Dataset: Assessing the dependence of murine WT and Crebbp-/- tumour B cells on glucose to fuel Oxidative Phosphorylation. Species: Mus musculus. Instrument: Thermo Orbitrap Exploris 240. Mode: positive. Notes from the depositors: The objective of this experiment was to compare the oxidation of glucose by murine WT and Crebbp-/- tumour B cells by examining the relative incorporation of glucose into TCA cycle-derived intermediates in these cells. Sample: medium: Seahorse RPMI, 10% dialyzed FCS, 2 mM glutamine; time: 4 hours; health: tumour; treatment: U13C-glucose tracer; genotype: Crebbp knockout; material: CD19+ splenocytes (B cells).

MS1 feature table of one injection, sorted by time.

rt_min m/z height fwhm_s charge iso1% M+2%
1.68 213.092 3.5e5 21 - - -
1.68 231.134 3.5e5 18 - - -
1.68 299.160 1.3e5 13 - - -
1.68 327.008 1.0e5 9 - - -
1.68 613.246 1.0e5 8 - - -
1.68 116.071 8.5e4 12 - - -
1.68 86.097 7.8e4 10 - - -
1.68 168.123 7.2e4 5 - - -
1.69 276.181 8.9e5 7 1 12 -
1.69 382.201 6.7e5 15 1 20 -
1.69 236.073 4.7e5 25 - - -
1.69 86.060 3.7e5 31 - - -
1.69 193.095 1.7e5 13 - - -
1.69 187.127 1.5e5 22 - - -
1.69 613.866 1.3e5 23 - - -
1.69 533.222 8.7e4 6 - - -
1.69 243.134 6.6e4 8 - - -
1.69 317.154 6.5e4 11 - - -
1.71 232.154 3.9e5 7 - - -
1.71 222.112 3.8e5 24 - - -
1.71 130.086 1.7e5 16 - - -
1.71 401.195 1.3e5 14 - - -
1.71 386.378 1.2e5 12 - - -
1.71 274.274 1.0e5 20 - - -
1.71 234.070 1.0e5 21 - - -
1.71 592.386 9.0e4 19 - - -
1.71 146.081 8.9e4 6 - - -
1.71 211.169 5.3e4 6 - - -
1.72 867.341 2.7e5 14 1 33 -
1.72 162.076 1.2e5 8 - - -
1.72 634.271 1.1e5 17 - - -
1.72 656.754 1.1e5 4 - - -
1.72 109.076 1.1e5 20 - - -
1.72 176.126 8.4e4 15 - - -
1.72 539.227 7.3e4 8 - - -
1.72 612.182 6.4e4 12 - - -
1.74 103.087 9.6e5 5 - - -
1.74 98.071 7.0e5 5 - - -
1.74 339.621 3.2e5 29 - - -
1.74 126.103 3.2e5 4 - - -
1.74 102.055 1.8e5 26 - - -
1.74 220.133 1.3e5 20 - - -
1.74 101.071 9.4e4 9 - - -
1.74 336.613 9.1e4 10 - - -
1.74 139.018 8.5e4 19 - - -
1.74 185.117 6.9e4 9 - - -
1.74 551.708 6.0e4 7 - - -
1.75 216.066 2.1e5 23 - - -
1.75 101.095 1.9e5 21 - - -
1.75 128.082 1.3e5 20 - - -
1.75 315.301 1.0e5 23 - - -
1.75 128.071 9.0e4 6 - - -
1.77 212.090 1.0e6 9 - - -
1.77 214.099 1.0e6 20 - - -
1.77 212.103 6.0e5 14 - - -
1.77 323.175 1.4e5 16 - - -
1.77 188.092 1.2e5 13 - - -
1.77 245.150 1.1e5 18 - - -
1.77 291.069 1.1e5 15 - - -
1.77 427.154 1.1e5 23 - - -
1.77 838.560 8.9e4 35 - - -
1.77 112.076 7.6e4 6 - - -
1.77 119.070 5.7e4 28 - - -
1.79 447.161 2.9e5 12 - - -
1.79 461.139 2.8e5 14 - - -
1.79 129.066 1.3e5 13 - - -
1.79 152.047 1.2e5 16 - - -
1.79 405.173 1.2e5 12 - - -
1.79 447.170 1.1e5 9 - - -
1.79 252.049 8.3e4 8 - - -
1.79 275.091 8.2e4 18 - - -
1.79 203.085 5.7e4 36 - - -
1.79 758.223 5.3e4 6 - - -
1.80 445.667 1.2e5 13 - - -
1.80 719.410 8.9e4 13 - - -
1.80 638.243 7.5e4 8 - - -
1.80 114.055 7.1e4 11 - - -
1.80 136.062 6.3e4 50 - - -
1.80 799.635 6.0e4 6 - - -
1.82 192.138 9.8e5 30 - - -
1.82 97.991 1.5e5 17 - - -
1.82 144.982 1.4e5 28 - - -
1.82 235.077 8.5e4 25 - - -
1.82 240.123 5.7e4 12 - - -
1.82 215.158 5.1e4 9 - - -
1.83 446.169 4.8e5 15 - - -
1.83 550.709 2.3e5 13 2 54 -
1.83 82.956 1.2e5 11 - - -
1.83 87.400 1.2e5 9 - - -
1.83 237.076 7.1e4 16 - - -
1.83 227.200 6.2e4 7 - - -
1.85 173.100 1.3e5 21 - - -
1.85 396.216 1.2e5 25 - - -
1.85 166.975 9.8e4 28 - - -
1.85 256.850 8.0e4 12 - - -
1.85 564.355 7.8e4 14 - - -
1.86 252.049 1.2e5 8 - - -
1.86 212.109 1.1e5 8 - - -
1.86 256.059 9.7e4 34 - - -
1.86 212.034 8.3e4 39 - - -
1.88 218.139 4.2e5 18 1 17 -
1.88 198.052 9.9e4 22 - - -
1.88 223.116 7.9e4 7 - - -
1.88 255.232 7.6e4 147 - - -
1.89 186.132 1.4e5 32 - - -
1.89 251.054 9.1e4 28 - - -
1.89 271.165 7.2e4 19 - - -
1.89 781.594 6.3e4 12 - - -
1.89 262.144 5.9e4 17 - - -
1.89 777.563 5.5e4 15 - - -
1.89 725.531 5.3e4 13 - - -
1.91 525.375 6.6e5 6 1 18 -
1.91 522.356 2.1e5 6 - - -
1.91 546.353 1.6e5 5 - - -
1.91 714.605 1.4e5 6 - - -
1.91 482.361 1.4e5 4 - - -
1.91 183.102 1.0e5 15 - - -
1.91 686.574 9.2e4 6 - - -
1.91 171.102 8.0e4 6 - - -
1.91 705.582 6.9e4 6 - - -
1.91 505.222 6.1e4 7 - - -
1.91 821.625 5.8e4 10 - - -
1.92 497.343 9.1e5 5 - - -
1.92 510.356 1.9e5 5 - - -
1.92 813.659 1.5e5 36 - - -
1.92 372.311 9.7e4 7 - - -
1.92 327.008 8.6e4 42 - - -
1.92 401.346 7.0e4 9 - - -
1.92 199.169 6.9e4 44 - - -
1.92 134.081 6.6e4 20 - - -
1.92 762.529 6.4e4 43 - - -
1.92 707.428 6.0e4 6 - - -
1.92 198.128 5.6e4 10 - - -
1.94 327.382 6.3e4 19 - - -
1.94 302.305 5.7e4 16 - - -
1.94 149.023 5.4e4 40 - - -
1.95 239.106 5.4e5 26 1 10 -
1.95 181.026 2.7e5 20 - - -
1.95 371.316 2.3e5 72 - - -
1.95 388.342 8.7e4 38 - - -
1.97 110.060 1.2e5 21 - - -
1.97 450.194 1.2e5 21 - - -
1.97 261.088 9.3e4 26 - - -
1.97 467.147 6.4e4 27 - - -
1.99 509.185 6.2e4 19 - - -
2.00 326.378 2.5e5 18 - - -
2.00 303.114 8.4e4 15 - - -
2.00 114.055 5.1e4 28 - - -
2.02 298.097 2.4e5 14 - - -
2.02 96.045 1.9e5 21 - - -
2.03 123.055 1.0e6 18 1 7 -
2.03 103.087 7.7e5 5 - - -
2.03 74.060 6.9e5 5 - - -
2.03 98.071 2.0e5 5 - - -
2.03 101.071 1.8e5 6 - - -
2.03 161.092 5.8e4 7 - - -
2.05 225.185 6.6e4 42 - - -
2.06 472.176 6.8e4 15 - - -
2.08 182.085 5.8e4 30 - - -
2.12 186.222 5.9e4 37 - - -
2.14 85.076 7.2e5 5 - - -
2.14 103.087 6.4e5 4 - - -
2.14 74.060 5.4e5 4 - - -
2.14 98.071 4.5e5 4 - - -
2.14 101.071 1.9e5 4 - - -
2.14 253.216 5.6e4 44 - - -
2.16 486.281 1.3e5 53 - - -
2.17 392.288 5.6e4 40 - - -
2.17 328.202 5.3e4 40 - - -
2.22 85.076 1.0e6 4 - - -
2.22 74.060 5.8e5 4 - - -
2.22 103.087 5.7e5 4 - - -
2.22 98.071 2.4e5 4 - - -
2.22 101.071 2.2e5 4 - - -
2.23 434.039 5.1e4 27 - - -
2.26 406.203 6.1e4 36 - - -
2.28 425.362 8.6e4 79 - - -
2.28 314.269 6.6e4 72 - - -
2.33 164.143 1.0e6 17 - - -
2.34 103.087 7.1e5 4 - - -
2.34 74.060 6.2e5 4 - - -
2.34 98.071 3.8e5 4 - - -
2.37 276.196 2.7e5 43 1 20 -
2.39 315.123 8.6e4 102 - - -
2.39 269.248 7.5e4 56 - - -
2.39 283.263 5.1e4 37 - - -
2.40 297.160 1.9e5 32 - - -
2.40 243.149 1.0e5 37 - - -
2.40 239.201 5.8e4 57 - - -
2.42 85.076 1.0e6 4 - - -
2.42 98.071 6.6e5 4 - - -
2.42 103.087 3.6e5 4 - - -
2.42 255.196 1.2e5 37 - - -
2.42 282.279 1.1e5 18 - - -
2.42 332.149 1.1e5 78 - - -
2.42 213.185 6.7e4 44 - - -
2.42 285.185 5.2e4 24 - - -
2.43 452.395 7.1e4 25 - - -
2.43 197.154 6.3e4 48 - - -
2.43 492.187 5.7e4 27 - - -
2.45 137.107 4.6e5 18 1 11 -
2.45 151.123 1.6e5 16 - - -
2.45 360.181 9.0e4 49 - - -
2.45 783.638 5.3e4 17 - - -
2.47 300.290 4.5e5 17 1 23 -
2.47 251.103 1.4e5 31 - - -
2.47 225.149 6.5e4 23 - - -
2.47 237.185 6.1e4 41 - - -
2.47 267.195 5.5e4 39 - - -
2.48 101.071 6.5e5 4 - - -
2.48 100.112 2.3e5 102 - - -
2.48 86.097 2.2e5 20 - - -
2.48 97.076 1.5e5 12 - - -
2.48 394.353 1.4e5 24 - - -
2.48 785.654 1.0e5 19 - - -
2.48 482.405 9.8e4 40 - - -
2.48 297.242 9.5e4 126 - - -
2.48 258.153 9.1e4 39 - - -
2.48 195.138 8.2e4 54 - - -
2.48 229.143 6.5e4 27 - - -
2.48 414.260 5.3e4 9 - - -
2.48 114.066 5.2e4 23 - - -
2.48 179.064 5.1e4 14 - - -
2.50 103.087 6.7e5 6 - - -
2.50 99.055 1.8e5 10 - - -
2.50 80.037 8.1e4 24 - - -
2.50 82.053 7.7e4 54 - - -
2.50 408.369 7.5e4 34 - - -
2.50 298.274 7.1e4 13 - - -
2.50 420.332 6.7e4 11 - - -
2.50 295.227 5.9e4 65 - - -
2.50 383.160 5.8e4 5 - - -
2.51 124.087 8.1e5 6 - - -
2.51 172.072 2.2e5 6 - - -
2.51 611.185 1.7e5 60 - - -
2.51 212.143 1.1e5 24 - - -
2.51 163.098 6.9e4 7 - - -
2.51 272.222 6.7e4 37 - - -
2.51 137.082 6.6e4 6 - - -
2.51 702.563 6.6e4 10 - - -
2.51 178.109 5.7e4 5 - - -
2.51 570.458 5.3e4 27 - - -
2.51 344.228 5.3e4 18 - - -
2.51 239.164 5.1e4 36 - - -
2.53 228.196 5.0e5 45 - - -
2.53 195.123 3.0e5 12 - - -
2.53 537.166 2.8e5 19 - - -
2.53 104.107 1.4e5 27 - - -
2.53 343.154 1.3e5 73 - - -
2.53 269.211 1.3e5 52 - - -
2.53 331.202 1.1e5 26 - - -
2.53 232.112 9.8e4 30 - - -
2.53 215.128 9.0e4 9 - - -
2.53 134.097 6.9e4 14 - - -
2.53 336.311 5.6e4 24 - - -
2.53 316.069 5.5e4 29 - - -
2.53 253.180 5.2e4 32 - - -
2.54 257.150 6.0e5 86 - - -
2.54 130.086 4.6e5 7 - - -
2.54 288.144 2.2e5 19 - - -
2.54 332.186 1.9e5 44 - - -
2.54 122.071 1.8e5 7 - - -
2.54 151.087 1.4e5 17 - - -
2.54 438.379 1.3e5 32 - - -
2.54 241.180 1.3e5 50 - - -
2.54 350.327 1.2e5 27 - - -
2.54 172.133 1.1e5 46 - - -
2.54 140.082 1.1e5 11 - - -
2.54 78.175 8.7e4 12 - - -
2.54 758.222 8.0e4 31 1 72 -
2.54 161.111 7.9e4 9 - - -
2.54 496.421 7.6e4 20 - - -
2.54 258.206 7.5e4 24 - - -
2.54 251.091 6.2e4 29 - - -
2.54 327.170 5.2e4 6 - - -
2.54 283.190 5.1e4 20 - - -
2.54 265.216 5.0e4 35 - - -
2.56 384.221 2.6e5 47 - - -
2.56 812.674 2.3e5 18 - - -
2.56 146.084 1.7e5 6 - - -
2.56 227.164 1.5e5 31 - - -
2.56 170.096 1.4e5 10 - - -
2.56 90.055 1.2e5 10 - - -
2.56 380.337 9.5e4 20 - - -
2.56 424.363 8.3e4 19 - - -
2.56 526.432 8.2e4 22 - - -
2.56 406.222 8.2e4 47 - - -
2.56 257.165 7.6e4 35 - - -
2.56 283.227 7.6e4 42 - - -
2.56 286.238 7.2e4 67 - - -
2.56 238.092 6.9e4 40 - - -
2.56 675.544 6.6e4 9 - - -
2.56 512.416 5.1e4 27 - - -
2.56 271.118 5.0e4 10 - - -
2.57 123.092 6.2e5 10 - - -
2.57 249.206 5.3e5 24 1 18 -
2.57 193.134 3.1e5 13 - - -
2.57 388.197 2.5e5 9 - - -
2.57 336.181 2.5e5 18 - - -
2.57 174.128 2.4e5 13 - - -
2.57 165.102 1.6e5 19 - - -
2.57 815.691 1.3e5 16 - - -
2.57 318.170 1.2e5 16 - - -
2.57 312.326 1.1e5 22 - - -
2.57 612.181 9.8e4 41 - - -
2.57 272.258 8.7e4 6 - - -
2.57 229.199 8.3e4 34 - - -
2.57 468.390 8.2e4 25 - - -
2.57 251.185 7.5e4 15 - - -
2.57 230.118 6.6e4 22 - - -
2.57 223.169 6.5e4 57 - - -
2.57 133.076 5.9e4 6 - - -
2.57 796.586 5.4e4 22 - - -
2.57 361.176 5.2e4 19 - - -
2.59 313.176 8.3e5 13 1 17 -
2.59 735.459 7.6e5 5 1 32 -
2.59 536.166 5.9e5 19 - - -
2.59 178.159 4.4e5 22 - - -
2.59 221.170 3.8e5 6 2 20 -
2.59 240.171 2.6e5 6 - - -
2.59 110.060 2.3e5 5 - - -
2.59 684.203 2.2e5 44 1 59 33
2.59 426.358 2.2e5 5 - - -
2.59 111.055 2.0e5 10 - - -
2.59 538.162 1.8e5 17 - - -
2.59 254.150 1.6e5 6 - - -
2.59 428.373 1.5e5 8 - - -
2.59 239.149 1.4e5 16 - - -
2.59 181.134 1.3e5 16 - - -
2.59 265.118 1.3e5 26 - - -
2.59 602.349 1.1e5 6 - - -
2.59 189.139 1.1e5 10 - - -
2.59 162.105 1.0e5 9 - - -
2.59 266.233 9.9e4 21 - - -
2.59 552.403 9.3e4 5 - - -
2.59 241.216 8.8e4 99 - - -
2.59 198.128 8.1e4 21 - - -
2.60 454.293 1.0e6 4 - - -
2.60 244.191 9.1e5 5 - - -
2.60 707.428 8.8e5 4 1 46 -
2.60 518.322 8.3e5 4 1 31 -
2.60 226.180 7.8e5 5 - - -
2.60 546.354 7.7e5 5 1 21 -
2.60 438.298 5.7e5 4 - - -
2.60 343.296 5.4e5 3 - - -
2.60 480.345 5.2e5 4 - - -
2.60 168.123 4.8e5 5 - - -
2.60 508.376 4.6e5 4 - - -
2.60 466.330 4.4e5 5 - - -
2.60 398.327 4.3e5 5 - - -
2.60 510.392 4.3e5 4 - - -
2.60 304.312 4.3e5 4 - - -
2.60 468.309 3.9e5 3 - - -
2.60 214.253 3.7e5 3 - - -
2.60 244.133 3.4e5 4 - - -
2.60 538.387 2.9e5 5 - - -
2.60 251.139 2.7e5 3 - - -
2.60 544.340 2.6e5 4 - - -
2.60 212.164 2.6e5 5 - - -
2.60 201.112 2.4e5 3 - - -
2.60 520.341 2.3e5 4 - - -
2.60 230.175 1.9e5 4 - - -
2.60 244.118 1.9e5 6 - - -
2.60 256.166 1.8e5 6 - - -
2.60 574.318 1.6e5 3 - - -
2.60 209.129 1.6e5 5 - - -
2.60 246.134 1.5e5 6 - - -
2.60 213.149 1.5e5 28 - - -
2.60 272.113 1.4e5 6 - - -
2.60 550.387 1.4e5 5 - - -
2.60 131.093 1.3e5 4 - - -
2.60 300.144 1.3e5 6 - - -
2.60 370.186 1.2e5 19 - - -
2.60 199.133 1.2e5 34 - - -
2.60 167.118 1.1e5 5 - - -
2.60 366.211 1.0e5 31 - - -
2.60 421.234 1.0e5 19 - - -
2.60 216.123 1.0e5 6 - - -
2.60 320.170 9.7e4 7 - - -
2.60 254.139 8.9e4 6 - - -
2.60 308.197 8.6e4 26 - - -
2.60 283.165 8.3e4 18 - - -
2.60 289.139 7.0e4 52 - - -
2.60 331.186 6.6e4 17 - - -
2.60 202.144 6.5e4 19 - - -
2.60 274.165 6.2e4 8 - - -
2.62 262.144 1.0e6 3 - - -
2.62 380.174 9.6e5 3 - - -
2.62 394.190 8.3e5 3 - - -
2.62 174.055 6.4e5 3 - - -
2.62 170.092 6.2e5 3 - - -
2.62 332.243 6.1e5 3 - - -
2.62 119.090 5.6e5 3 - - -
2.62 161.092 4.0e5 3 - - -
2.62 309.181 3.7e5 4 - - -
2.62 416.337 3.7e5 4 - - -
2.62 232.118 3.3e5 4 - - -
2.62 336.148 3.3e5 4 - - -
2.62 183.102 3.3e5 4 - - -
2.62 242.118 3.1e5 3 - - -
